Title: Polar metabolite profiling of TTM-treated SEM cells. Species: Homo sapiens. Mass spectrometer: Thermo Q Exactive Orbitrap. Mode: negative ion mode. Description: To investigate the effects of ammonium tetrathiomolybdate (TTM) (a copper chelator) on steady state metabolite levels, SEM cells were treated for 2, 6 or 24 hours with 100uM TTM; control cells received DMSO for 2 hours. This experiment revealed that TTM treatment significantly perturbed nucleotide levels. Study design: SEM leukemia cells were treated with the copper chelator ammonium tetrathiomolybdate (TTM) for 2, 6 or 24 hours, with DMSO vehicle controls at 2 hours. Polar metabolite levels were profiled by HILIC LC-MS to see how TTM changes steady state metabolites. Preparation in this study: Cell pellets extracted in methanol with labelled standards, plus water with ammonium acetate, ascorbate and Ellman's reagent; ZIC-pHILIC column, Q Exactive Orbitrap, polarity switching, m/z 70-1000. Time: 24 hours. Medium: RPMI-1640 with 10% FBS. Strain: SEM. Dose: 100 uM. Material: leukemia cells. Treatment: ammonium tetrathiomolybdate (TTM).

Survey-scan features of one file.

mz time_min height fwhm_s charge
233.030 10.42 2.1e6 56 -
260.041 10.42 1.8e6 20 1
140.012 10.42 7.1e5 23 -
413.057 10.42 7.0e5 10 -
97.029 10.42 6.6e5 14 -
244.939 10.42 4.4e5 14 -
210.004 10.42 2.4e5 13 -
451.089 10.42 2.1e5 7 -
383.083 10.42 2.0e5 12 -
251.040 10.44 2.6e6 36 1
302.051 10.44 1.1e6 22 -
306.082 10.44 4.9e5 76 -
184.961 10.44 2.3e5 20 -
480.981 10.44 2.3e5 12 -
172.025 10.44 2.1e5 15 -
225.004 10.46 6.1e5 14 -
154.014 10.48 1.4e6 34 -
259.022 10.48 7.1e5 16 -
127.040 10.48 6.7e5 17 -
206.038 10.48 5.0e5 14 -
411.077 10.48 1.9e5 13 -
253.056 10.50 8.0e5 12 -
333.058 10.50 5.7e5 10 -
373.041 10.50 5.6e5 29 -
123.009 10.50 2.6e5 14 -
254.030 10.50 2.6e5 26 -
428.989 10.50 2.2e5 9 -
170.046 10.50 1.8e5 19 -
407.083 10.52 1.3e6 27 1
407.007 10.52 1.2e6 14 -
116.983 10.52 2.2e5 7 -
204.023 10.52 2.2e5 9 -
259.056 10.52 2.0e5 16 -
262.028 10.52 1.9e5 15 -
131.035 10.54 1.0e6 20 -
88.988 10.54 5.0e5 13 -
185.082 10.54 2.3e5 26 -
257.981 10.56 2.2e6 6 -
291.016 10.56 2.1e6 16 -
320.030 10.56 2.0e6 5 -
385.026 10.56 1.8e6 17 1
350.041 10.56 1.8e6 5 -
307.048 10.56 1.6e6 5 -
277.037 10.56 1.4e6 5 -
396.971 10.56 1.3e6 21 -
426.937 10.56 1.1e6 5 -
337.057 10.56 6.5e5 5 -
276.987 10.56 6.0e5 5 -
394.991 10.56 5.2e5 42 -
313.020 10.56 4.8e5 27 -
350.053 10.56 4.8e5 16 -
264.044 10.56 4.1e5 16 -
133.008 10.56 3.9e5 12 -
363.037 10.56 3.5e5 22 -
365.993 10.56 3.0e5 10 -
260.992 10.56 2.7e5 29 -
227.201 10.56 2.5e5 58 -
198.985 10.58 9.6e5 14 -
356.018 10.58 6.3e5 14 -
392.971 10.58 2.9e5 6 -
176.020 10.58 2.8e5 17 -
376.997 10.60 1.4e6 15 -
336.093 10.60 4.0e5 23 -
538.080 10.60 3.3e5 9 -
420.059 10.60 3.0e5 10 -
305.032 10.62 1.5e6 15 -
219.031 10.62 1.2e6 13 -
337.041 10.62 7.5e5 23 -
246.030 10.62 3.9e5 9 -
449.037 10.62 3.4e5 23 -
477.032 10.62 2.2e5 10 -
348.025 10.63 3.2e6 19 -
275.021 10.63 1.8e6 8 -
247.026 10.63 1.6e6 12 -
86.025 10.63 7.0e5 17 -
248.041 10.63 5.9e5 30 -
274.024 10.63 5.6e5 8 -
290.020 10.63 5.2e5 12 -
304.036 10.63 4.6e5 8 -
280.977 10.63 4.5e5 15 -
347.002 10.63 3.5e5 14 -
398.979 10.63 3.4e5 12 -
448.073 10.63 3.0e5 21 -
437.074 10.63 2.5e5 12 -
386.072 10.63 2.4e5 9 -
358.955 10.63 1.9e5 13 -
237.025 10.65 2.2e6 14 -
145.014 10.65 1.4e6 9 -
445.053 10.65 1.2e6 10 -
105.023 10.65 1.0e6 15 -
168.990 10.65 8.6e5 10 -
71.014 10.65 7.2e5 15 -
276.929 10.65 5.2e5 20 -
352.981 10.65 5.2e5 9 -
189.004 10.65 3.6e5 15 -
306.046 10.65 3.0e5 19 -
374.072 10.65 2.9e5 22 -
237.999 10.65 2.4e5 9 -
248.973 10.65 2.3e5 9 -
104.990 10.65 2.2e5 10 -
124.040 10.65 2.0e5 9 -
294.179 10.65 2.0e5 10 -
444.062 10.67 7.6e5 10 -
114.019 10.67 4.7e5 27 -
158.009 10.67 4.7e5 7 -
163.032 10.67 4.4e5 14 -
377.052 10.67 2.5e5 10 -
187.097 10.67 2.0e5 19 -
414.051 10.69 1.6e6 13 1
421.042 10.69 1.4e6 15 -
350.072 10.69 1.2e6 22 -
161.045 10.69 1.1e6 15 -
378.048 10.69 1.0e6 10 1
507.042 10.69 7.7e5 12 -
88.988 10.69 5.0e5 16 -
579.064 10.69 3.8e5 13 -
433.061 10.69 2.6e5 12 -
99.009 10.71 2.3e6 14 -
219.014 10.71 1.3e6 14 -
365.053 10.71 5.2e5 12 -
408.058 10.71 4.4e5 15 -
252.014 10.71 3.6e5 19 -
705.971 10.71 3.2e5 9 -
341.051 10.71 2.7e5 15 -
151.040 10.71 2.6e5 13 -
348.037 10.71 2.5e5 6 -
180.030 10.71 2.2e5 8 -
273.061 10.71 2.2e5 8 -
319.030 10.73 4.1e5 13 -
134.046 10.75 2.5e6 13 -
527.956 10.75 2.1e6 15 1
263.474 10.75 1.5e6 19 -
426.021 10.75 7.7e5 10 -
289.032 10.75 6.1e5 13 -
384.038 10.75 2.8e5 19 -
225.061 10.75 1.9e5 14 -
414.067 10.77 2.4e6 21 1
206.030 10.77 2.1e6 12 -
392.027 10.77 1.5e6 9 -
201.040 10.77 1.3e6 13 -
226.035 10.77 1.2e6 13 -
403.032 10.77 1.1e6 9 -
497.058 10.77 1.0e6 9 -
377.016 10.77 9.2e5 13 -
171.997 10.77 7.7e5 13 -
185.009 10.77 6.2e5 19 -
391.032 10.77 5.0e5 22 -
335.006 10.77 4.1e5 15 -
342.046 10.77 3.9e5 20 -
181.060 10.77 3.0e5 7 -
286.056 10.77 2.5e5 10 -
389.053 10.77 2.2e5 8 -
339.093 10.77 2.2e5 12 -
280.993 10.77 2.1e5 15 -
467.104 10.77 2.0e5 10 -
102.019 10.77 1.8e5 7 -
204.051 10.79 2.0e6 20 -
146.009 10.79 1.8e6 10 -
240.998 10.79 1.2e6 12 -
432.046 10.79 2.8e5 8 -
402.036 10.79 2.8e5 7 -
453.087 10.79 2.0e5 8 -
174.040 10.79 2.0e5 8 -
149.009 10.81 1.8e6 13 -
74.025 10.81 9.6e5 10 -
263.976 10.81 3.1e5 24 -
369.030 10.81 2.6e5 13 -
116.983 10.81 2.2e5 13 -
109.029 10.81 2.1e5 63 -
378.036 10.83 2.5e6 21 -
173.009 10.83 1.8e6 16 -
135.024 10.83 1.6e6 6 -
240.014 10.83 1.1e6 15 -
433.042 10.83 9.6e5 15 -
453.032 10.83 8.3e5 27 -
118.014 10.83 7.3e5 15 -
537.052 10.83 6.0e5 14 -
453.051 10.83 4.2e5 22 -
73.029 10.83 2.2e5 58 -
409.043 10.85 1.2e6 15 -
426.982 10.85 1.1e6 22 1
463.052 10.85 6.4e5 31 -
324.057 10.85 4.0e5 14 -
439.052 10.85 3.9e5 31 -
193.023 10.85 3.7e5 10 -
541.064 10.85 3.3e5 16 -
399.041 10.87 8.4e5 15 -
135.013 10.87 2.3e5 12 -
295.066 10.89 1.7e6 30 -
134.987 10.89 4.7e5 22 -
376.088 10.89 2.8e5 9 -
344.062 10.89 2.8e5 154 -
598.102 10.89 2.2e5 8 -
159.066 10.89 1.9e5 7 -
565.048 10.91 3.0e6 14 1
456.992 10.91 2.6e6 21 1
527.068 10.91 1.7e6 15 1
406.031 10.91 1.7e6 13 -
111.008 10.91 1.0e6 17 -
184.025 10.91 9.8e5 17 -
